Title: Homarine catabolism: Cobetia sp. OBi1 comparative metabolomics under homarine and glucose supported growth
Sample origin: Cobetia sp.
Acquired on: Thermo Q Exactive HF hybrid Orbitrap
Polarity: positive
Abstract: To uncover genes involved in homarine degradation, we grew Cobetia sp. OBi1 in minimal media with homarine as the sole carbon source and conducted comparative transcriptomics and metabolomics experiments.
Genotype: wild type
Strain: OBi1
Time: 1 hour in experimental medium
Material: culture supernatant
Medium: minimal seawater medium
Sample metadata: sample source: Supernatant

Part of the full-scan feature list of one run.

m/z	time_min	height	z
97.085	5.60	8.6e5	-
160.037	5.60	4.7e5	-
137.936	5.60	3.3e5	-
140.062	5.61	1.7e6	-
138.096	5.61	2.5e5	-
137.969	5.63	2.3e5	-
78.035	5.64	4.8e5	-
138.140	5.64	3.1e5	-
137.047	5.64	2.1e5	-
227.864	5.64	2.0e5	-
140.055	5.64	1.8e5	-
98.091	5.66	2.7e5	-
197.112	5.67	2.1e6	-
138.176	5.67	2.4e5	-
137.904	5.67	2.0e5	-
137.637	5.69	8.0e5	-
138.175	5.69	3.1e5	-
81.045	5.69	2.5e5	-
308.161	5.69	2.4e5	-
91.030	5.69	2.2e5	-
138.205	5.69	2.2e5	-
163.133	5.72	3.4e5	-
92.038	5.73	2.2e6	1
141.001	5.73	1.6e5	-
144.066	5.76	2.7e5	-
109.077	5.76	2.2e5	-
100.113	5.76	1.7e5	-
284.164	5.82	7.9e5	-
342.170	5.84	2.3e5	-
96.081	5.84	1.9e5	-
70.066	5.84	1.8e5	-
353.937	5.86	2.0e5	-
124.040	5.86	1.6e5	-
61.040	5.90	9.6e5	-
284.197	5.90	2.8e5	-
81.045	5.92	1.7e5	-
338.342	5.98	7.6e5	-
269.035	5.98	3.1e5	-
146.981	5.99	2.9e5	-
339.265	6.02	2.4e5	-
